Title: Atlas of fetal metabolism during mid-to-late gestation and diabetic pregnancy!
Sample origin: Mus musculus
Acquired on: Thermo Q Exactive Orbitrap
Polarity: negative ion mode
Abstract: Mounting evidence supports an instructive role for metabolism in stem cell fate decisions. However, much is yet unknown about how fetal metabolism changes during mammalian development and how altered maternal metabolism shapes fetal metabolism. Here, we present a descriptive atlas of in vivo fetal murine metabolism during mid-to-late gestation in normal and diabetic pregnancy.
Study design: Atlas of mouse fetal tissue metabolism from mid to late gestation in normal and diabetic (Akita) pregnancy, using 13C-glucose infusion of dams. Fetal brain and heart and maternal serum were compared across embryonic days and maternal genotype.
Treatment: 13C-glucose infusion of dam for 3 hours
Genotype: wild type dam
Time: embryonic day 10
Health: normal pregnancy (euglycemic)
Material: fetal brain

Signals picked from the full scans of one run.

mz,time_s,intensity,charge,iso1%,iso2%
170.9917,624,2.3e4,-,-,-
452.0801,624,2.1e4,-,-,-
244.9511,624,1.4e4,-,-,-
228.2035,624,1.3e4,-,-,-
267.9513,627,1.3e5,-,-,-
298.0256,627,9.2e4,-,-,-
169.9835,627,8.9e4,-,-,-
176.9249,627,8.9e4,-,-,-
247.0557,627,8.7e4,-,-,-
344.0274,627,7.1e4,-,-,-
246.0606,627,6.1e4,-,-,-
304.9805,627,4.1e4,-,-,-
298.0351,627,4.0e4,-,-,-
208.9360,627,3.7e4,-,-,-
282.9516,627,3.4e4,-,-,-
404.0412,627,3.2e4,-,-,-
96.9470,627,2.3e4,-,-,-
229.0452,627,1.9e4,-,-,-
243.4707,627,1.5e4,-,-,-
234.0028,627,1.4e4,-,-,-
203.0545,627,1.2e4,-,-,-
118.9403,631,2.3e5,-,-,-
216.9172,631,1.9e5,-,-,-
196.9301,631,1.5e5,-,-,-
195.9253,631,1.4e5,-,-,-
308.0464,631,1.1e5,-,-,-
306.9963,631,7.7e4,-,-,-
182.9547,631,6.7e4,-,-,-
176.9152,631,5.8e4,-,-,-
97.9578,631,5.8e4,-,-,-
158.9327,631,5.0e4,-,-,-
336.8565,631,4.9e4,-,-,-
232.8820,631,4.9e4,-,-,-
218.9035,631,4.5e4,-,-,-
336.8663,631,3.9e4,-,-,-
314.8845,631,3.8e4,-,-,-
136.9382,631,2.9e4,-,-,-
152.9159,631,2.8e4,-,-,-
238.8900,631,2.7e4,-,-,-
180.9797,631,2.3e4,-,-,-
395.0857,631,2.1e4,-,-,-
320.0167,631,1.8e4,-,-,-
136.9508,631,1.8e4,-,-,-
134.9142,631,1.7e4,-,-,-
269.2475,631,1.5e4,-,-,-
180.9412,631,1.5e4,-,-,-
180.0650,631,9.3e3,-,-,-
174.9357,634,2.6e5,-,-,-
254.9025,634,8.2e4,-,-,-
314.8943,634,6.5e4,-,-,-
238.8995,634,4.2e4,-,-,-
254.9897,634,4.0e4,-,-,-
182.8985,634,3.6e4,-,-,-
96.9483,634,3.6e4,-,-,-
336.8761,634,3.0e4,-,-,-
352.9567,634,2.7e4,-,-,-
96.9711,634,2.4e4,-,-,-
184.9507,634,2.2e4,-,-,-
175.9355,634,1.4e4,-,-,-
292.9126,634,9.7e3,-,-,-
270.9241,637,8.8e4,-,-,-
272.9132,637,8.0e4,-,-,-
182.9373,637,3.6e4,-,-,-
252.9134,637,3.2e4,-,-,-
273.0006,637,1.9e4,-,-,-
197.0076,637,1.9e4,-,-,-
402.9928,641,1.6e5,1,22,15
288.9858,641,1.3e5,1,12,-
282.0277,641,6.7e4,1,23,-
252.9587,641,3.5e4,-,-,-
285.0378,641,2.8e4,-,-,-
509.9444,641,2.6e4,-,-,-
96.9625,641,2.3e4,-,-,-
158.9233,641,2.1e4,-,-,-
522.9384,641,2.1e4,-,-,-
253.9673,641,2.0e4,-,-,-
323.0269,641,2.0e4,-,-,-
348.9008,641,2.0e4,-,-,-
254.4690,641,2.0e4,-,-,-
185.0267,641,1.5e4,-,-,-
586.0575,641,1.5e4,-,-,-
275.0162,641,1.4e4,-,-,-
482.9222,641,1.4e4,-,-,-
442.0148,644,2.2e5,1,19,8
485.9685,644,2.1e5,1,51,-
85.0279,644,2.0e5,-,-,-
487.9753,644,1.0e5,1,24,-
112.0104,644,9.8e4,-,-,-
290.9663,644,6.3e4,-,-,-
602.9038,644,5.8e4,1,45,22
507.9375,644,5.6e4,1,47,-
580.9349,644,5.6e4,-,-,-
526.9070,644,5.0e4,1,41,-
86.0312,644,4.5e4,-,-,-
493.9433,644,4.4e4,2,59,-
624.8857,644,4.2e4,1,39,-
230.9623,644,4.1e4,-,-,-
300.9490,644,3.8e4,2,45,-
113.0137,644,3.2e4,-,-,-
520.9041,644,3.1e4,-,-,-
253.4658,644,3.0e4,-,-,-
700.8798,644,2.9e4,-,-,-
136.0135,644,2.8e4,-,-,-
240.9756,644,2.7e4,-,-,-
265.4660,644,2.6e4,-,-,-
191.0084,644,2.5e4,-,-,-
273.4633,644,2.1e4,-,-,-
553.9196,644,1.9e4,-,-,-
542.9279,644,1.8e4,-,-,-
618.8821,644,1.4e4,-,-,-
463.9970,644,1.3e4,-,-,-
406.0026,644,1.3e4,-,-,-
230.9983,644,1.2e4,-,-,-
543.9317,644,1.2e4,-,-,-
445.0246,644,1.0e4,-,-,-
360.0224,648,6.1e4,-,-,-
604.0669,648,5.8e4,1,41,26
602.9170,648,5.2e4,-,-,-
172.9822,648,2.4e4,-,-,-
182.5080,648,2.2e4,-,-,-
155.0080,648,2.1e4,-,-,-
96.9646,648,1.6e4,-,-,-
607.0762,648,1.4e4,-,-,-
125.0227,648,1.4e4,-,-,-
526.9246,648,1.3e4,-,-,-
262.0556,651,1.4e5,1,12,-
366.0245,651,1.1e5,1,32,20
187.0230,651,3.9e4,-,-,-
189.0389,651,3.0e4,-,-,-
191.0093,651,2.8e4,-,-,-
369.0347,651,2.3e4,-,-,-
360.0323,651,1.8e4,-,-,-
219.0498,651,1.7e4,-,-,-
334.8780,651,1.3e4,-,-,-
230.9847,651,1.3e4,-,-,-
415.9534,651,1.2e4,-,-,-
272.9216,651,1.1e4,-,-,-
209.0076,655,1.2e5,-,-,-
254.9119,655,8.1e4,-,-,-
139.9972,655,5.0e4,-,-,-
238.9090,655,3.9e4,-,-,-
154.9638,655,2.2e4,-,-,-
195.9908,655,1.8e4,-,-,-
339.9903,655,1.3e4,-,-,-
412.8804,655,1.3e4,-,-,-
358.8676,655,1.1e4,-,-,-
236.9012,655,1.0e4,-,-,-
252.9230,658,3.7e4,-,-,-
244.0450,658,3.2e4,-,-,-
157.0126,658,2.5e4,-,-,-
182.9285,658,2.4e4,-,-,-
220.8982,658,2.4e4,-,-,-
579.9513,658,2.3e4,-,-,-
254.8742,658,1.6e4,-,-,-
128.0700,658,1.5e4,-,-,-
335.0998,658,1.3e4,-,-,-
252.0377,658,1.3e4,-,-,-
341.9970,658,1.2e4,-,-,-
309.0596,658,1.2e4,-,-,-
234.9122,658,1.2e4,-,-,-
77.0129,658,1.0e4,-,-,-
251.4684,662,1.6e5,2,24,-
183.0028,662,9.6e4,-,-,-
503.9426,662,9.5e4,-,-,-
205.0337,662,8.9e4,-,-,-
139.0132,662,8.6e4,-,-,-
264.9739,662,5.1e4,2,25,-
260.4738,662,4.0e4,-,-,-
402.0089,662,3.2e4,-,-,-
336.8857,662,3.1e4,-,-,-
503.9577,662,2.6e4,-,-,-
300.4567,662,2.5e4,-,-,-
406.0325,662,1.9e4,-,-,-
525.9237,662,1.7e4,-,-,-
252.4674,662,1.7e4,-,-,-
623.9014,662,1.6e4,-,-,-
249.1438,662,1.5e4,-,-,-
276.8937,662,1.4e4,-,-,-
217.0341,662,1.3e4,-,-,-
521.9537,662,1.2e4,-,-,-
601.9190,662,1.0e4,-,-,-
163.0233,662,1.0e4,-,-,-
267.0739,662,9.6e3,-,-,-
402.0537,665,2.2e5,-,-,-
286.0667,665,9.9e4,-,-,-
326.0588,665,6.3e4,-,-,-
189.1229,665,5.2e4,-,-,-
424.0355,665,3.0e4,-,-,-
248.0222,665,2.6e4,-,-,-
130.0311,665,2.2e4,-,-,-
203.0179,665,1.8e4,-,-,-
601.9332,665,1.7e4,-,-,-
232.9014,665,1.1e4,-,-,-
237.9872,665,1.1e4,-,-,-
211.1047,665,1.1e4,-,-,-
129.9985,665,1.0e4,-,-,-
109.0390,665,9.3e3,-,-,-
304.0595,669,1.1e5,-,-,-
314.9040,669,4.6e4,-,-,-
370.0184,669,2.5e4,-,-,-
